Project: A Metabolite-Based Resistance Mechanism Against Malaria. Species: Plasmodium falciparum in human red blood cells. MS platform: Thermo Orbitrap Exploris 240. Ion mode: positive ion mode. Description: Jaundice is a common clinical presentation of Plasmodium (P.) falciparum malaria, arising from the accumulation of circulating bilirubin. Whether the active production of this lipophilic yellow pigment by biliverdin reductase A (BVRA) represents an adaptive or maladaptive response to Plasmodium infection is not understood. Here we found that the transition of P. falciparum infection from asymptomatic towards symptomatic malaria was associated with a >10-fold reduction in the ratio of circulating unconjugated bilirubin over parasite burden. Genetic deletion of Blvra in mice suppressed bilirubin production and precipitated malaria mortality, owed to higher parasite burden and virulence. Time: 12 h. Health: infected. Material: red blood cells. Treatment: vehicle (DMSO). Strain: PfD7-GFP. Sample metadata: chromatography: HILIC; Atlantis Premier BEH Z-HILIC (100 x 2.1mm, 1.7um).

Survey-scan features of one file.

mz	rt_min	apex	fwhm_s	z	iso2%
438.3780	1.48	1.8e5	22	-	-
336.3103	1.48	1.2e5	88	-	-
186.2212	1.49	3.9e5	10	1	-
228.1954	1.49	2.8e5	128	-	-
482.4042	1.49	1.3e5	24	-	-
452.3937	1.49	1.1e5	26	-	-
360.3619	1.49	8.3e4	32	-	-
570.4563	1.49	7.4e4	23	-	-
705.2424	1.49	7.0e4	6	-	-
223.9432	1.49	6.1e4	6	-	-
76.0391	1.51	3.8e5	29	-	-
675.2115	1.51	2.7e5	28	1	-
706.2183	1.51	2.7e5	64	-	-
424.3625	1.51	1.6e5	155	-	-
779.1326	1.51	1.1e5	6	-	-
680.4784	1.51	1.1e5	23	-	-
350.3258	1.51	9.7e4	30	-	-
698.0898	1.51	8.1e4	6	-	-
76.0185	1.51	5.9e4	3	-	-
68.2426	1.53	4.3e5	3	-	-
68.6873	1.53	4.1e5	6	-	-
154.0451	1.53	3.5e5	6	-	-
655.2068	1.53	3.4e5	6	1	-
803.2956	1.53	2.5e5	8	1	-
363.1179	1.53	1.7e5	4	-	-
394.3522	1.53	1.6e5	34	-	-
674.2167	1.53	1.5e5	7	-	-
116.0704	1.53	1.4e5	62	-	-
154.2958	1.53	1.3e5	7	-	-
73.0229	1.53	1.1e5	7	-	-
341.2429	1.53	8.9e4	12	-	-
697.1886	1.54	5.6e5	6	1	-
77.2441	1.54	5.4e5	6	-	-
632.1694	1.54	2.2e5	14	1	-
698.1416	1.54	1.3e5	8	-	-
154.0430	1.54	1.2e5	8	-	-
631.1615	1.54	1.1e5	15	-	-
301.9568	1.54	8.8e4	8	-	-
229.1987	1.54	5.7e4	32	-	-
529.3981	1.56	3.0e5	4	-	-
77.1318	1.56	2.6e5	5	-	-
120.0475	1.56	2.5e5	6	-	-
466.3280	1.56	2.2e5	4	-	-
720.2338	1.56	1.3e5	28	-	-
408.3676	1.56	1.2e5	44	-	-
260.1853	1.56	1.1e5	5	-	-
309.2266	1.56	1.1e5	40	-	-
144.0653	1.56	9.6e4	20	-	-
556.4411	1.56	7.8e4	23	-	-
125.1071	1.57	1.2e5	3	-	-
512.4147	1.57	9.6e4	28	-	-
94.0319	1.57	9.4e4	15	-	-
166.0859	1.57	8.5e4	18	-	-
184.1692	1.59	1.3e5	4	-	-
61.0476	1.60	1.9e5	29	-	-
570.4561	1.60	9.3e4	41	-	-
287.1537	1.60	6.4e4	35	-	-
707.2209	1.62	1.0e5	61	-	-
253.2634	1.62	7.7e4	121	-	-
660.1661	1.62	7.5e4	7	-	-
146.1173	1.62	7.5e4	6	-	-
661.2162	1.62	7.3e4	39	-	-
83.0601	1.63	3.0e5	24	-	-
146.1537	1.63	1.7e5	5	-	-
182.9848	1.63	6.0e4	19	-	-
186.9807	1.65	1.3e5	205	-	-
184.9852	1.66	3.0e5	31	-	-
217.1543	1.66	1.6e5	4	-	-
334.2218	1.66	1.5e5	6	-	-
682.1674	1.66	1.5e5	30	-	-
121.0394	1.66	1.2e5	5	-	-
68.5752	1.66	1.1e5	30	-	-
420.3312	1.66	6.7e4	113	-	-
614.4818	1.66	5.9e4	38	-	-
183.0761	1.66	5.8e4	6	-	-
223.1072	1.68	1.6e5	4	-	-
302.2069	1.68	7.2e4	5	-	-
163.0421	1.71	4.6e5	5	-	-
835.2855	1.71	3.5e5	7	1	-
321.0622	1.71	9.8e4	5	-	-
343.1176	1.71	8.8e4	4	-	-
188.1642	1.71	6.1e4	7	-	-
102.1275	1.76	3.0e5	8	-	-
805.2755	1.76	7.9e4	7	-	-
85.0758	1.76	7.1e4	10	-	-
241.1445	1.76	6.6e4	4	-	-
476.3059	1.76	5.8e4	116	-	-
384.2949	1.77	8.9e4	46	-	-
88.1119	1.77	6.8e4	10	-	-
194.1172	1.80	1.6e5	22	-	-
203.1386	1.80	1.1e5	6	-	-
269.1392	1.80	8.0e4	5	-	-
168.0689	1.82	1.2e5	14	-	-
466.3154	1.82	8.6e4	15	-	-
80.0243	1.83	4.8e5	15	1	-
212.0721	1.83	2.0e5	13	-	-
781.2383	1.83	1.1e5	16	-	-
180.0807	1.85	5.0e5	6	-	-
293.1490	1.85	1.1e5	6	-	-
118.1224	1.85	9.5e4	6	-	-
111.0914	1.86	2.5e5	49	1	-
190.0470	1.86	7.2e4	12	-	-
616.2086	1.88	3.8e5	26	-	-
168.0699	1.88	9.0e4	10	-	-
782.2407	1.88	5.8e4	12	-	-
172.1328	1.90	2.5e5	19	-	-
168.0611	1.90	8.2e4	11	-	-
358.2064	1.90	7.6e4	19	-	-
151.0580	1.93	1.7e5	6	-	-
283.1747	1.93	7.3e4	201	-	-
159.0471	1.94	1.5e5	9	-	-
795.2490	1.94	1.1e5	11	1	-
706.1435	1.94	6.2e4	42	-	-
791.2417	1.96	2.6e5	11	1	14
162.0572	1.96	6.2e4	9	-	-
314.1804	1.97	1.2e5	17	-	-
266.1381	1.97	8.6e4	14	-	-
258.1695	1.99	4.6e5	8	1	-
195.1223	1.99	3.9e5	8	-	-
182.0765	1.99	6.7e4	11	-	-
251.0771	2.00	1.1e5	7	-	-
756.1840	2.02	7.0e4	6	1	-
81.0168	2.03	4.7e5	6	-	-
84.0805	2.03	2.1e5	77	-	-
160.1078	2.03	7.1e4	7	-	-
171.1489	2.05	2.8e5	47	-	-
97.0758	2.05	1.6e5	21	-	-
617.1522	2.05	1.4e5	21	-	-
496.4198	2.05	7.8e4	196	-	-
194.1172	2.07	1.5e5	5	-	-
267.1448	2.07	7.5e4	12	-	-
81.0168	2.10	4.1e5	5	-	-
61.0476	2.10	1.6e5	7	-	-
244.1539	2.10	1.3e5	15	-	-
375.3211	2.10	6.5e4	32	-	-
651.1440	2.11	1.6e5	33	-	-
353.0472	2.11	1.1e5	8	1	-
674.1344	2.11	9.9e4	34	1	-
132.1016	2.13	2.2e5	21	-	-
81.0168	2.14	3.2e5	4	-	-
184.9852	2.14	2.9e5	42	-	-
130.0860	2.14	1.6e5	12	-	-
240.1519	2.14	6.0e4	111	-	-
692.1845	2.14	5.7e4	6	-	-
172.1329	2.16	2.3e5	18	-	-
81.0168	2.19	3.6e5	21	-	-
652.1478	2.19	7.1e4	38	-	-
146.9801	2.19	6.1e4	56	-	-
61.0476	2.20	2.0e5	36	-	-
171.0842	2.22	2.7e5	16	1	-
785.2489	2.22	7.7e4	14	1	-
347.1231	2.25	1.5e5	17	1	-
171.1488	2.27	3.0e5	9	-	-
152.0703	2.27	1.8e5	17	1	-
194.1171	2.27	1.5e5	6	-	-
751.2299	2.31	1.1e5	10	1	-
68.6873	2.31	7.5e4	18	-	-
118.1224	2.33	2.5e5	6	-	-
377.1448	2.34	1.9e5	13	1	-
139.0498	2.34	1.3e5	28	-	-
690.1087	2.37	8.4e4	37	-	-
171.1488	2.39	2.9e5	8	-	-
194.1172	2.39	1.5e5	38	-	-
83.0601	2.42	3.2e5	32	-	-
171.1489	2.45	2.6e5	18	-	-
208.1328	2.45	5.7e4	13	-	-
200.0849	2.47	1.9e5	10	-	-
168.0652	2.48	3.4e5	4	-	-
122.0962	2.48	9.5e4	230	-	-
172.1329	2.50	2.3e5	18	-	-
728.1889	2.51	4.4e5	8	1	10
190.0893	2.51	1.9e5	18	1	-
616.2181	2.51	1.1e5	58	-	-
744.1633	2.51	1.0e5	7	1	-
619.1621	2.51	7.1e4	49	-	-
680.4785	2.53	1.2e5	45	1	-
246.2059	2.53	8.3e4	11	-	-
168.0652	2.54	2.7e5	18	-	-
616.2084	2.54	2.1e5	13	-	-
230.9821	2.56	7.8e4	9	-	-
132.1017	2.58	2.4e5	33	-	-
176.9995	2.58	1.8e5	17	-	-
176.0047	2.58	1.2e5	16	-	-
663.4522	2.58	6.2e4	43	1	-
170.0809	2.59	3.6e5	9	-	-
195.0986	2.59	1.7e5	17	1	-
375.0089	2.59	7.5e4	16	-	-
251.1386	2.61	9.9e4	14	-	-
274.0811	2.61	6.8e4	13	-	-
83.5798	2.61	6.6e4	18	-	-
181.9879	2.61	6.6e4	48	-	-
279.9971	2.61	6.0e4	16	-	-
307.1219	2.62	1.8e5	18	-	-
209.1016	2.62	7.7e4	30	-	-
258.9526	2.62	6.0e4	11	-	-
750.2187	2.64	1.7e5	19	-	-
111.0915	2.65	2.1e5	18	-	-
160.0308	2.65	1.5e5	17	-	-
296.0691	2.65	1.1e5	15	-	-
182.1033	2.67	4.5e5	14	-	-
